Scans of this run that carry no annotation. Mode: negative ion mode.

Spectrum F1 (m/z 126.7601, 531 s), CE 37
126.9053[100.0%]

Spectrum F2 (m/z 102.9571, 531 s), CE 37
59.0138[100.0%],57.0344[6.6%],
54.0108[5.3%]

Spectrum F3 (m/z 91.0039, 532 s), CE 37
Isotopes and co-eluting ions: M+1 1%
81.6282[60.0%],78.9817[54.9%],
72.4325[100.0%],68.3704[58.5%]

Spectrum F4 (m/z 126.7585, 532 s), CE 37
126.9053[100.0%]

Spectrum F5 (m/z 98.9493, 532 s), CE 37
98.9492[100.0%],82.9543[4.6%]

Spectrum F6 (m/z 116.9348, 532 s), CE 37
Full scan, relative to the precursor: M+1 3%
116.9349[100.0%],97.3826[9.1%],
73.0296[47.6%],70.6365[24.3%],
70.6321[24.9%]

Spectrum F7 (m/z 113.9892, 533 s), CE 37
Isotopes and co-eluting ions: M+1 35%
107.6708[60.4%],91.0514[63.7%],
89.4357[58.2%],72.9252[100.0%],
57.9717[53.6%]

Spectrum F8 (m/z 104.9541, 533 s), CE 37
87.2135[48.0%],71.9148[59.2%],
71.9111[100.0%],59.3887[38.9%]

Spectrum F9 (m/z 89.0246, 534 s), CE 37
89.0245[100.0%],72.0258[27.1%],
72.0224[49.5%]

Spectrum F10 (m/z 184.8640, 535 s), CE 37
184.8646[38.5%],126.9053[100.0%],
52.9445[3.7%],51.9151[3.0%]

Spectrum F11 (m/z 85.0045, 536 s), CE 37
85.0047[100.0%],71.3023[27.4%]

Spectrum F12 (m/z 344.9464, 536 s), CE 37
344.9459[10.7%],195.0520[100.0%],
126.9055[58.7%],75.0090[16.5%]

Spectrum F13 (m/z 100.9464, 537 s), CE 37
100.9464[100.0%],84.9514[5.3%]

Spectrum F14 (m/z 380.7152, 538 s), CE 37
380.7158[11.8%],126.9055[100.0%]

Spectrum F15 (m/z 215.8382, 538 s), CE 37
215.8385[100.0%],150.8856[2.0%],
147.1952[2.0%],126.9055[49.9%]

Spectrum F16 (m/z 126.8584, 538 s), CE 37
127.0516[1.0%],126.9053[100.0%]

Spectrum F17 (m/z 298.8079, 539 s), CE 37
288.3080[20.3%],126.9054[52.8%],
116.7099[26.5%],90.2113[23.6%],
79.2366[19.6%],71.2892[100.0%],
71.2853[42.2%]

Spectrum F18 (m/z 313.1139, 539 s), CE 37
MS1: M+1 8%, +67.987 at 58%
313.1116[3.9%],291.0916[3.3%],
162.1432[3.0%],161.0577[3.0%],
145.0623[100.0%],141.8958[3.7%],
127.0519[7.4%]

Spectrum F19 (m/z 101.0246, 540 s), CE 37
84.9513[100.0%]

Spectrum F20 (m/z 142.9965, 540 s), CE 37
106.5188[11.8%],98.7374[12.5%],
94.6456[11.8%],91.3069[12.5%],
87.0775[10.2%],75.0088[100.0%],
74.5636[11.4%],74.2176[9.8%],
72.0144[11.8%],71.7832[28.3%],
62.7126[11.8%]

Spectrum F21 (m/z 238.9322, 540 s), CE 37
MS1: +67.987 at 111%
151.2934[9.3%],143.2656[10.6%],
136.4866[9.8%],124.1245[10.9%],
102.9572[100.0%],79.6516[9.1%],
78.6982[8.8%],62.8363[9.1%]

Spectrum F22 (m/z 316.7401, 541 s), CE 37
316.7405[53.1%],306.6649[1.9%],
237.2860[1.9%],180.9739[3.4%],
157.9834[1.7%],126.9055[13.5%],
112.9860[100.0%],97.1246[1.9%]

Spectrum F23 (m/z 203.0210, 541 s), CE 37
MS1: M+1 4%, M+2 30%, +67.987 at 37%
145.0622[100.0%],128.0348[5.0%],
127.0520[6.6%],107.8866[4.5%]

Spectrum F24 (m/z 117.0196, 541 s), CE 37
117.0205[16.2%],79.1992[7.3%],
73.0295[100.0%],69.3530[6.9%],
62.0607[6.4%]

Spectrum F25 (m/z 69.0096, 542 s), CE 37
69.0096[100.0%]

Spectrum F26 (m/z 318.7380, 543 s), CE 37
318.7383[100.0%],279.2400[7.8%],
143.0623[7.0%],126.9058[26.4%],
87.9377[6.7%]

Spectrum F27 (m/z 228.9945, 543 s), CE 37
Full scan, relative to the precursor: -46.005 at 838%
222.8793[83.6%],195.3234[100.0%],
184.6258[82.4%],142.0562[88.7%],
84.2541[76.7%],68.5080[84.0%],
57.3217[80.3%]

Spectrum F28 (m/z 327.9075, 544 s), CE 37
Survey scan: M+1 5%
177.4927[1.4%],126.9053[100.0%],
117.7987[1.3%],86.1025[1.4%],
73.0094[2.2%]

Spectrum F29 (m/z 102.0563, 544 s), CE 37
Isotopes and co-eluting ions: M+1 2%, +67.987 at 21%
102.0563[18.9%],94.4537[9.5%],
70.5819[100.0%],62.1973[9.2%]

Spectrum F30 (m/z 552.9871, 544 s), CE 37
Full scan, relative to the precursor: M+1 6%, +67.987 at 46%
235.0321[13.5%],213.0500[26.6%],
180.9741[19.4%],145.0625[49.2%],
112.9860[100.0%]

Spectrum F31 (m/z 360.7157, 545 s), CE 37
360.7157[100.0%],315.0416[7.8%],
126.9054[64.4%],73.0077[8.7%]

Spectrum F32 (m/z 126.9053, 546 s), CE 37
126.9054[100.0%]

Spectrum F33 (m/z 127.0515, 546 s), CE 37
126.9054[100.0%]

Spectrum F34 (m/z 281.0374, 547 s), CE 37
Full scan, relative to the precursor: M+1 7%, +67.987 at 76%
213.0500[40.2%],145.0623[100.0%],
127.0513[3.8%],126.9053[3.9%],
112.9859[3.3%]

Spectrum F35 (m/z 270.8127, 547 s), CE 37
203.0214[9.5%],190.3972[4.4%],
127.3436[5.1%],126.9054[100.0%],
77.5811[4.4%],69.2243[5.9%]

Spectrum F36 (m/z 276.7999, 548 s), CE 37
276.8000[92.8%],126.9053[100.0%]

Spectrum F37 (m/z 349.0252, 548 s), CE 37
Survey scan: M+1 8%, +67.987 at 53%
279.1448[2.8%],235.0321[3.3%],
213.0501[38.6%],189.1347[2.6%],
145.0622[100.0%],127.0518[10.5%],
112.9861[28.2%]

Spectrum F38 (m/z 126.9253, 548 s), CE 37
126.9054[100.0%]

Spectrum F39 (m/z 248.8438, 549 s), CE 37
248.8440[17.0%],247.2276[1.1%],
126.9055[11.3%],112.9860[64.7%],
98.9493[100.0%]

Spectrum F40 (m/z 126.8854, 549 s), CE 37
127.0483[0.7%],126.9054[100.0%]

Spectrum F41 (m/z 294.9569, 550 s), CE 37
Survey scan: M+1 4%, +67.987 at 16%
294.9570[1.5%],126.9054[100.0%]

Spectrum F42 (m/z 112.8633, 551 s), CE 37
84.9911[10.8%],72.9299[5.6%],
68.9959[100.0%]

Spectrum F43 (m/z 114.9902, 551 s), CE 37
69.0918[89.1%],55.1736[100.0%]

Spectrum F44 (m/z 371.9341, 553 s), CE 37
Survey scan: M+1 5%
126.9053[100.0%]

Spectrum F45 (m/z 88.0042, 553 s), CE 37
72.9521[100.0%],68.1125[71.0%],
67.5716[60.2%],56.4099[62.9%],
54.1184[58.7%]

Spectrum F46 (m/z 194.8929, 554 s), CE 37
194.8922[2.8%],126.9053[100.0%],
75.0087[2.4%]

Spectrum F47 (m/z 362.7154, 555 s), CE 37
362.7172[59.2%],187.3418[5.1%],
152.1959[4.5%],138.3056[4.4%],
126.9053[100.0%],77.2337[4.1%],
69.2528[4.1%],67.8664[4.1%]

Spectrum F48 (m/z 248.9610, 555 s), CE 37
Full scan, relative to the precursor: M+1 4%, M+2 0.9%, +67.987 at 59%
126.9054[11.4%],112.9860[39.5%],
98.9493[100.0%]

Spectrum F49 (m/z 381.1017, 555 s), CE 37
313.1141[1.0%],145.0622[3.3%],
126.9053[100.0%]

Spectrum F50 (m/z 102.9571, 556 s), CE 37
59.0138[100.0%],57.0343[5.6%]

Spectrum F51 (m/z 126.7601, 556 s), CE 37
126.9054[100.0%]

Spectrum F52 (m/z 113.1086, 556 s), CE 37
84.9910[24.6%],82.5799[4.1%],
71.6920[4.5%],68.9959[100.0%],
62.1832[4.5%]

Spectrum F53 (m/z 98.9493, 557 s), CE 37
98.9493[100.0%],82.9545[4.5%]

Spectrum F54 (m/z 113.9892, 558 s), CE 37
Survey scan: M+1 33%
72.6324[100.0%],65.9035[56.9%]

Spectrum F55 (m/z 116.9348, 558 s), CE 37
116.9350[100.0%],99.9406[4.3%],
86.0698[3.8%],73.0295[58.4%]

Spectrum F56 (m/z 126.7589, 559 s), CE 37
126.9054[100.0%]

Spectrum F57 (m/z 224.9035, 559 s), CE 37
224.9041[3.0%],142.8435[1.5%],
126.9054[100.0%],94.0201[1.8%]

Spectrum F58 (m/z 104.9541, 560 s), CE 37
87.0621[46.7%],77.0263[41.0%],
72.0986[100.0%],70.9026[43.2%]

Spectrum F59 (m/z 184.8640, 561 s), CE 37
184.8641[52.8%],177.0113[4.1%],
126.9053[100.0%],82.0220[3.6%]

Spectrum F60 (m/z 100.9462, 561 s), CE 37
100.9464[100.0%],84.9513[4.4%],
70.7873[1.4%]

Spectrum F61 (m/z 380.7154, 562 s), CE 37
380.7158[13.0%],145.0621[2.1%],
126.9053[100.0%]

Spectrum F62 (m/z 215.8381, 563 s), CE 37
215.8383[100.0%],202.7757[1.7%],
185.5100[1.7%],160.6882[1.5%],
126.9053[56.5%],98.3710[1.9%],
72.1759[2.2%],72.1724[2.5%],
59.6043[2.0%],50.5420[1.6%]

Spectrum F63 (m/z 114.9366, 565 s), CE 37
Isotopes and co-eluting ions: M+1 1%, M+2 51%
114.9365[100.0%],73.0373[1.8%],
71.7330[1.5%]

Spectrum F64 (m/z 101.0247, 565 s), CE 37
84.9514[100.0%]

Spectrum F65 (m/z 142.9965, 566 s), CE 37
137.5873[11.8%],124.3629[11.3%],
79.5689[12.9%],75.0089[100.0%],
71.2693[71.1%]

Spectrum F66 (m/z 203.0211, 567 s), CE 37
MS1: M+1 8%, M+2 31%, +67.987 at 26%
203.0236[4.3%],145.0622[100.0%],
128.0365[4.0%],127.0517[6.8%]

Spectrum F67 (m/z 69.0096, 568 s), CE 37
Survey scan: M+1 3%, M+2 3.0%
69.0096[100.0%],57.5657[25.0%],
55.1482[26.2%],53.0324[26.6%]

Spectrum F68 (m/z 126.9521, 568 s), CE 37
127.0514[0.9%],126.9052[100.0%]

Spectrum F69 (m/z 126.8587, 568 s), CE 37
126.9053[100.0%]

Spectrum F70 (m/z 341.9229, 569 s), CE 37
273.8574[5.0%],245.7831[4.7%],
239.0173[5.3%],205.1935[4.8%],
145.0624[18.8%],126.9052[100.0%],
70.0199[4.6%]

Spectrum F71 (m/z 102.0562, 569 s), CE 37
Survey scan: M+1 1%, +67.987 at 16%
102.0562[43.4%],82.6912[37.3%],
71.8737[100.0%],63.3809[30.8%]

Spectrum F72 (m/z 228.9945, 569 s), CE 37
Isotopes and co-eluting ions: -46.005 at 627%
173.9252[90.0%],151.1905[100.0%],
139.0116[81.1%],129.1039[98.7%],
96.9007[81.5%]

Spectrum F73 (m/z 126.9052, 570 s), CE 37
126.9054[100.0%],71.0733[0.6%]

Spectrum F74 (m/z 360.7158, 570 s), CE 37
360.7141[100.0%],268.1490[9.8%],
248.2624[10.0%],236.0084[9.4%],
128.0154[9.7%],126.9051[95.4%],
126.8970[14.0%],111.1073[9.5%],
51.0463[8.3%]

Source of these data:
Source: Mus musculus
MS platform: Thermo Q Exactive Plus Orbitrap
Sample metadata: material: primary hepatocytes; time: 60 min after glutamine; treatment: 5 mM glutamine resupply after glutamine-free medium; genotype: wild type; chromatography: Other; HILICpak VT50 2D column (150 mm x 2.0 mm, 5 µm particle size, Shodex, Japan)
Dataset: GLS2KO vs WT mouse hepatocytes
